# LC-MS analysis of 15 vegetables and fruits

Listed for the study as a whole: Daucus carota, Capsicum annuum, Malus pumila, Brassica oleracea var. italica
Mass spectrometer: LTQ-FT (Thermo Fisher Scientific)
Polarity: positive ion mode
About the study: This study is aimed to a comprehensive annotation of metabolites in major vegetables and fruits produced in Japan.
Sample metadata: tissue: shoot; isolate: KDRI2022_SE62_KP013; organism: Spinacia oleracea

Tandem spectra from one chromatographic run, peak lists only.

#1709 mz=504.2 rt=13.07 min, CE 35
TOP (> 60 %):
161.9
MID (5–25 %):
144.0
LOW (≤ 5 %):
486.1,362.2

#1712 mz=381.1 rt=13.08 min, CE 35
TOP (> 60 %):
220.0,219.0,201.9,200.9
MID (5–25 %):
364.9
LOW (≤ 5 %):
308.2,235.2,206.2

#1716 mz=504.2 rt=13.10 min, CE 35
TOP (> 60 %):
162.1
MID (5–25 %):
144.0

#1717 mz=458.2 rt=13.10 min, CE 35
TOP (> 60 %):
441.3,315.2,295.8
HIGH (25–60 %):
254.2
MID (5–25 %):
422.3,368.4,277.7

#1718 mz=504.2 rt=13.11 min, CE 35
TOP (> 60 %):
162.9,161.9
MID (5–25 %):
487.4
LOW (≤ 5 %):
469.9,461.3,400.5,372.1,247.0,144.9,144.0

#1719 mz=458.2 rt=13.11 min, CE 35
TOP (> 60 %):
441.2,423.2,351.0,323.2,237.1
HIGH (25–60 %):
397.4,370.2,369.1,367.2,357.2,350.1,296.6,283.4,261.4,226.3
MID (5–25 %):
385.4,309.3,184.3

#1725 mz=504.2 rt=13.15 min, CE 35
TOP (> 60 %):
161.9
LOW (≤ 5 %):
144.0

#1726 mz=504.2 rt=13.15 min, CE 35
TOP (> 60 %):
162.0
HIGH (25–60 %):
163.0
MID (5–25 %):
487.1
LOW (≤ 5 %):
493.2,469.2,416.3,355.1,335.4,288.2,261.2

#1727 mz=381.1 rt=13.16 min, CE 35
TOP (> 60 %):
219.9,219.0,201.9,201.0
MID (5–25 %):
364.3
LOW (≤ 5 %):
365.4,294.0,261.1,112.1

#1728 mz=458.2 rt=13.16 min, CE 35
TOP (> 60 %):
442.3,441.1
HIGH (25–60 %):
423.2,415.1,277.1,185.9
MID (5–25 %):
431.3,414.4,401.9,383.2,366.2,357.8,353.3,331.1,310.4,300.8,287.6,279.2

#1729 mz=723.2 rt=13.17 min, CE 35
TOP (> 60 %):
382.1,380.9
HIGH (25–60 %):
705.2,637.1,634.5,583.9,219.0
MID (5–25 %):
389.1

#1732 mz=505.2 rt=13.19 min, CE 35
TOP (> 60 %):
161.9
HIGH (25–60 %):
162.9
MID (5–25 %):
488.3,487.3,376.1,144.2
LOW (≤ 5 %):
470.2,461.1,443.1,383.8,364.2,304.1,287.4

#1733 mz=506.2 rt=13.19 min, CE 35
TOP (> 60 %):
162.0
HIGH (25–60 %):
164.0
MID (5–25 %):
488.2,408.1,163.1,146.0,143.9
LOW (≤ 5 %):
489.3,487.4,470.5,338.8,256.2

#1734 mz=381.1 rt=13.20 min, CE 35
TOP (> 60 %):
220.9,203.0,200.9
HIGH (25–60 %):
220.0,219.0,202.0,162.0
MID (5–25 %):
365.1,364.1,347.1,156.0
LOW (≤ 5 %):
373.6,321.2,295.1,284.2,253.9,253.1,222.0

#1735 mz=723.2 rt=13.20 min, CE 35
TOP (> 60 %):
440.9,401.1
HIGH (25–60 %):
706.5,661.6,626.1,604.6,569.4,382.2,348.0,242.3
MID (5–25 %):
633.0,625.5,502.1,446.7,442.2,423.3,264.8

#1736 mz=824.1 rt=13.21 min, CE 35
TOP (> 60 %):
757.4,683.0,481.5,325.2
HIGH (25–60 %):
806.1,482.2,381.1
MID (5–25 %):
609.3

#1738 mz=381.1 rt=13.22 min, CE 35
TOP (> 60 %):
220.9,203.0
HIGH (25–60 %):
365.0,220.0,162.0
MID (5–25 %):
374.2,373.5,364.1,341.1,293.2,268.1,254.1,222.9,221.9,219.0,202.2,200.9,167.2

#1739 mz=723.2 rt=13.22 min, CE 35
TOP (> 60 %):
382.4,381.2
HIGH (25–60 %):
562.4,501.3
MID (5–25 %):
723.5,706.4,705.3,634.1,633.3,619.1,520.3,442.1,441.1,422.3,405.0,403.1,383.1,265.7

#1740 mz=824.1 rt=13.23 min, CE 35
TOP (> 60 %):
662.1,482.2,378.9
HIGH (25–60 %):
824.0,585.1,481.2,479.0,437.0,422.1
MID (5–25 %):
625.5,381.1

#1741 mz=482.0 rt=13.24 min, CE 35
TOP (> 60 %):
381.1
MID (5–25 %):
139.8
LOW (≤ 5 %):
464.1,320.0

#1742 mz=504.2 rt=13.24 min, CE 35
TOP (> 60 %):
162.0
HIGH (25–60 %):
164.0,162.9
MID (5–25 %):
488.2,487.4,470.9,462.4,457.3,414.2,386.2,344.2,276.3,263.2,261.4,246.2,186.8,174.8
LOW (≤ 5 %):
367.9

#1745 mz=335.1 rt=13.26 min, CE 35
TOP (> 60 %):
122.9

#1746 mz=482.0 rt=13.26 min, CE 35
TOP (> 60 %):
381.1
MID (5–25 %):
464.3,384.4,139.8
LOW (≤ 5 %):
320.2

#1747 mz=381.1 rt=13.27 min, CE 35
TOP (> 60 %):
221.0,162.1
HIGH (25–60 %):
365.2,202.9
MID (5–25 %):
366.3,364.1,337.1,293.1,282.2,221.8,218.9,204.1,201.9,200.9,143.9,133.9
LOW (≤ 5 %):
346.2,341.8

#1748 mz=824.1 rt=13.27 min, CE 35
TOP (> 60 %):
757.4,482.0
MID (5–25 %):
805.4,761.2,687.1,663.9,563.9,462.7,402.2,320.0

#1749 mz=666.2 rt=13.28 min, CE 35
TOP (> 60 %):
323.9
MID (5–25 %):
503.8
LOW (≤ 5 %):
649.6,648.7,572.8,568.1,467.8,378.2,325.0,306.2,289.2,249.2

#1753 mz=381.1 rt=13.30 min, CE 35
TOP (> 60 %):
219.0,201.0
MID (5–25 %):
363.2
LOW (≤ 5 %):
372.0,290.8,265.8

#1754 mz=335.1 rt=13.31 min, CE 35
TOP (> 60 %):
122.9

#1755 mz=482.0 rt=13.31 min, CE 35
TOP (> 60 %):
381.1
MID (5–25 %):
384.3,139.8
LOW (≤ 5 %):
464.3

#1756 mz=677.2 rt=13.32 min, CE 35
TOP (> 60 %):
658.5,579.2,334.9
HIGH (25–60 %):
659.2,586.9,341.9,306.0
MID (5–25 %):
617.0,576.4,548.8,548.1,530.3,502.2,501.2,428.2,407.1,343.5,223.1
